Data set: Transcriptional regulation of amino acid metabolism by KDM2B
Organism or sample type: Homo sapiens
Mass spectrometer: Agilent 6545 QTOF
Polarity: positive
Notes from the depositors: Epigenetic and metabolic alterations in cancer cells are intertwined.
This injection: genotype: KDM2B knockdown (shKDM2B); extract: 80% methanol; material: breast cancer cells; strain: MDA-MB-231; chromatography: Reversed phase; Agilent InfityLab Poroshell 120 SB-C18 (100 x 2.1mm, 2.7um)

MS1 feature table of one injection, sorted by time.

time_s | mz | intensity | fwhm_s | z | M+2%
1071 | 522.351 | 1.1e6 | 7 | 1 | 6
1071 | 550.382 | 5.0e5 | 7 | 1 | -
1071 | 443.446 | 3.7e5 | 45 | - | -
1071 | 578.413 | 1.9e5 | 8 | 1 | -
1072 | 477.291 | 7.5e5 | 6 | - | -
1072 | 391.284 | 4.3e5 | 42 | - | -
1072 | 301.320 | 3.5e5 | 4 | - | -
1072 | 429.440 | 2.8e5 | 50 | - | -
1072 | 269.247 | 2.0e5 | 8 | - | -
1072 | 564.397 | 1.8e5 | 6 | - | -
1072 | 353.265 | 1.7e5 | 3 | - | -
1072 | 561.494 | 1.7e5 | 39 | - | -
1073 | 510.506 | 1.8e5 | 17 | - | -
1073 | 323.305 | 1.6e5 | 15 | - | -
1073 | 426.324 | 1.5e5 | 9 | - | -
1074 | 356.351 | 1.3e6 | 6 | 1 | -
1074 | 349.259 | 3.1e5 | 32 | - | -
1074 | 330.299 | 2.7e5 | 11 | - | -
1074 | 299.257 | 1.3e6 | 4 | - | -
1074 | 316.284 | 1.0e6 | 5 | 1 | -
1074 | 281.247 | 4.9e5 | 6 | 1 | -
1074 | 344.315 | 1.8e5 | 10 | - | -
1074 | 358.331 | 1.6e5 | 13 | - | -
1075 | 583.597 | 7.4e5 | 23 | - | -
1075 | 354.335 | 4.5e5 | 6 | 1 | -
1075 | 321.239 | 2.1e5 | 4 | - | -
1075 | 579.427 | 1.8e5 | 5 | 2 | -
1075 | 557.413 | 1.5e5 | 6 | 2 | -
1076 | 509.504 | 5.0e5 | 17 | - | -
1076 | 535.399 | 1.6e5 | 6 | - | -
1076 | 293.174 | 1.4e5 | 63 | - | -
1076 | 601.439 | 1.4e5 | 4 | 2 | -
1078 | 86.097 | 5.6e5 | 150 | - | -
1078 | 370.367 | 3.9e5 | 5 | - | -
1078 | 353.341 | 3.9e5 | 4 | - | -
1078 | 385.349 | 2.3e5 | 37 | - | -
1078 | 331.247 | 1.2e6 | 32 | - | -
1078 | 586.547 | 6.6e5 | 47 | - | -
1078 | 403.352 | 3.3e5 | 5 | 1 | -
1078 | 371.369 | 2.9e5 | 34 | - | -
1078 | 980.798 | 1.7e5 | 25 | - | -
1078 | 497.279 | 1.6e5 | 11 | - | -
1079 | 200.164 | 1.4e6 | 4 | 1 | -
1079 | 447.346 | 1.3e6 | 77 | - | -
1079 | 216.159 | 4.4e5 | 5 | - | -
1079 | 436.433 | 3.4e5 | 51 | - | -
1079 | 215.164 | 1.8e5 | 6 | - | -
1079 | 584.599 | 1.5e5 | 22 | - | -
1080 | 671.563 | 1.0e6 | 58 | 1 | 24
1080 | 560.495 | 6.9e5 | 50 | - | -
1080 | 545.477 | 3.4e5 | 56 | - | -
1080 | 862.752 | 2.6e5 | 50 | - | -
1080 | 528.468 | 2.3e5 | 32 | - | -
1080 | 866.850 | 1.4e5 | 42 | - | -
1080 | 576.416 | 1.4e5 | 13 | - | -
1081 | 506.420 | 5.8e5 | 47 | 1 | -
1081 | 476.300 | 5.3e5 | 11 | - | -
1081 | 810.790 | 4.3e5 | 41 | 1 | -
1081 | 468.458 | 4.3e5 | 32 | - | -
1081 | 550.627 | 3.1e5 | 8 | 1 | -
1081 | 730.452 | 2.7e5 | 4 | 1 | -
1081 | 414.430 | 1.3e5 | 4 | - | -
1081 | 470.474 | 5.9e5 | 40 | 1 | -
1081 | 386.304 | 5.4e5 | 4 | - | -
1081 | 441.411 | 5.0e5 | 69 | - | -
1081 | 477.415 | 3.6e5 | 57 | - | -
1081 | 600.413 | 2.6e5 | 55 | - | -
1081 | 144.138 | 1.4e5 | 19 | - | -
1082 | 527.466 | 5.7e5 | 30 | - | -
1082 | 405.299 | 4.2e5 | 35 | - | -
1082 | 400.377 | 2.7e5 | 7 | - | -
1083 | 478.388 | 1.3e6 | 41 | - | -
1083 | 585.544 | 1.3e6 | 49 | - | -
1083 | 344.225 | 6.0e5 | 16 | - | -
1083 | 706.600 | 6.0e5 | 60 | - | -
1083 | 520.355 | 5.1e5 | 11 | 1 | -
1083 | 571.529 | 4.9e5 | 32 | 1 | -
1083 | 409.386 | 4.4e5 | 98 | 1 | -
1083 | 587.548 | 3.8e5 | 36 | - | -
1083 | 928.837 | 3.7e5 | 35 | 1 | -
1083 | 548.385 | 3.6e5 | 10 | 1 | -
1083 | 374.307 | 3.6e5 | 4 | - | -
1083 | 445.425 | 3.5e5 | 87 | - | -
1083 | 401.381 | 2.5e5 | 43 | - | -
1083 | 425.380 | 2.2e5 | 59 | - | -
1083 | 450.357 | 2.1e5 | 25 | 1 | -
1083 | 269.258 | 1.9e5 | 10 | - | -
1083 | 639.538 | 1.8e5 | 50 | - | -
1083 | 914.821 | 1.6e5 | 39 | - | -
1083 | 437.435 | 1.6e5 | 53 | - | -
1083 | 981.797 | 1.4e5 | 36 | - | -
1083 | 376.341 | 5.8e5 | 5 | 1 | -
1083 | 902.819 | 5.1e5 | 64 | 1 | 39
1083 | 239.236 | 3.4e5 | 5 | - | -
1083 | 536.164 | 3.4e5 | 7 | 1 | 27
1083 | 431.208 | 3.3e5 | 4 | - | -
1083 | 324.325 | 2.7e5 | 6 | - | -
1083 | 205.162 | 1.9e5 | 62 | - | -
1083 | 114.066 | 1.9e5 | 8 | - | -
1083 | 287.236 | 1.7e5 | 13 | - | -
1083 | 548.488 | 1.5e5 | 46 | 1 | -
1083 | 415.236 | 1.4e5 | 3 | - | -
1084 | 476.412 | 1.2e6 | 56 | - | -
1085 | 509.373 | 3.9e5 | 5 | 1 | -
1085 | 122.975 | 3.6e5 | 29 | - | -
1085 | 270.278 | 1.8e5 | 6 | - | -
1086 | 282.278 | 1.1e6 | 5 | - | -
1086 | 408.367 | 5.0e5 | 13 | - | -
1086 | 258.279 | 3.1e5 | 111 | - | -
1086 | 556.529 | 1.4e5 | 9 | - | -
1088 | 452.393 | 1.1e6 | 13 | 1 | 5
1088 | 628.194 | 3.0e5 | 5 | 1 | 48
1088 | 269.247 | 2.0e5 | 4 | - | -
1088 | 286.273 | 1.9e5 | 5 | - | -
1088 | 315.307 | 1.5e5 | 40 | - | -
1088 | 479.392 | 4.6e5 | 38 | - | -
1088 | 707.603 | 3.5e5 | 57 | - | -
1088 | 504.444 | 3.5e5 | 40 | - | -
1089 | 444.423 | 1.1e6 | 83 | - | -
1089 | 89.116 | 4.2e5 | 226 | - | -
1089 | 638.535 | 3.4e5 | 64 | - | -
1089 | 361.312 | 2.2e5 | 85 | - | -
1089 | 143.959 | 2.0e5 | 189 | - | -
1089 | 639.657 | 1.8e5 | 29 | - | -
1089 | 863.756 | 1.7e5 | 62 | - | -
1089 | 930.841 | 1.6e5 | 32 | - | -
1089 | 365.269 | 1.4e5 | 50 | - | -
1089 | 523.420 | 1.4e5 | 4 | - | -
1090 | 628.500 | 9.9e5 | 6 | 1 | -
1090 | 332.331 | 3.5e5 | 15 | - | -
1090 | 610.625 | 1.2e6 | 34 | 1 | -
1090 | 354.335 | 3.9e5 | 5 | 1 | -
1090 | 709.598 | 2.9e5 | 26 | - | -
1090 | 716.551 | 2.1e5 | 6 | 1 | -
1090 | 406.303 | 1.4e5 | 22 | - | -
1091 | 108.081 | 1.5e5 | 133 | - | -
1091 | 269.258 | 1.4e5 | 13 | - | -
1092 | 638.655 | 3.6e5 | 32 | - | -
1092 | 734.632 | 2.5e5 | 41 | 1 | 36
1092 | 199.011 | 6.3e5 | 200 | - | -
1092 | 134.035 | 2.4e5 | 82 | - | -
1092 | 615.455 | 2.3e5 | 8 | 2 | -
1092 | 114.091 | 1.9e5 | 8 | - | -
1092 | 659.482 | 1.7e5 | 7 | 2 | -
1093 | 226.951 | 1.5e5 | 11 | - | -
1094 | 123.047 | 3.7e5 | 5 | - | -
1094 | 318.300 | 3.1e5 | 6 | - | -
1094 | 571.428 | 2.8e5 | 6 | 2 | -
1094 | 549.415 | 2.6e5 | 8 | 2 | -
1094 | 593.441 | 2.6e5 | 11 | 2 | -
1094 | 637.468 | 2.2e5 | 7 | 2 | -
1094 | 461.362 | 2.0e5 | 31 | - | -
1094 | 323.255 | 1.4e5 | 4 | - | -
1095 | 505.389 | 1.7e5 | 7 | - | -
1096 | 546.480 | 1.6e5 | 48 | - | -
1097 | 407.279 | 1.5e5 | 4 | - | -
1098 | 403.250 | 9.6e5 | 8 | 1 | -
1098 | 472.454 | 4.6e5 | 75 | - | -
1098 | 371.223 | 3.8e5 | 6 | - | -
1098 | 387.278 | 3.1e5 | 5 | - | -
1099 | 401.256 | 3.9e5 | 8 | - | -
1099 | 459.302 | 2.2e5 | 6 | 1 | -
1099 | 414.251 | 2.0e5 | 7 | - | -
1099 | 412.250 | 1.8e5 | 8 | - | -
1100 | 632.562 | 2.0e5 | 8 | 1 | -
1100 | 489.312 | 1.9e5 | 6 | 1 | -
1100 | 355.251 | 4.7e5 | 9 | - | -
1100 | 117.091 | 2.4e5 | 31 | - | -
1100 | 369.230 | 2.1e5 | 10 | - | -
1101 | 297.278 | 4.3e5 | 6 | 1 | -
1101 | 315.289 | 2.0e5 | 4 | - | -
1102 | 522.436 | 2.5e5 | 34 | - | -
1102 | 658.525 | 1.9e5 | 13 | 1 | -
1102 | 172.988 | 1.8e5 | 50 | - | -
1102 | 270.278 | 3.8e5 | 5 | - | -
1103 | 283.262 | 1.2e6 | 6 | 1 | -
1103 | 300.289 | 3.6e5 | 6 | 1 | -
1103 | 122.975 | 3.3e5 | 6 | - | -
1103 | 328.321 | 2.5e5 | 6 | 1 | -
1103 | 387.364 | 2.2e5 | 11 | - | -
1105 | 588.556 | 8.5e5 | 94 | - | -
1105 | 401.380 | 1.5e5 | 9 | - | -
1105 | 182.023 | 1.4e5 | 7 | - | -
1107 | 308.294 | 3.3e5 | 6 | 1 | -
1109 | 589.559 | 4.2e5 | 94 | - | -
1109 | 190.038 | 2.9e5 | 34 | - | -
1109 | 452.393 | 2.5e5 | 6 | - | -
1109 | 167.982 | 1.4e5 | 49 | - | -
1109 | 162.005 | 1.9e5 | 103 | - | -
1110 | 144.981 | 2.4e5 | 33 | - | -
1110 | 278.969 | 1.8e5 | 30 | - | -
1111 | 150.015 | 6.7e5 | 37 | - | -
1111 | 125.986 | 6.1e5 | 36 | - | -
1112 | 177.007 | 8.4e5 | 33 | - | -
1112 | 374.326 | 3.4e5 | 8 | 1 | -
1113 | 103.007 | 5.9e5 | 37 | - | -
1113 | 153.005 | 5.8e5 | 38 | - | -
1113 | 213.185 | 2.1e5 | 10 | - | -
1115 | 209.033 | 1.7e5 | 34 | - | -
1116 | 246.943 | 2.1e5 | 28 | - | -
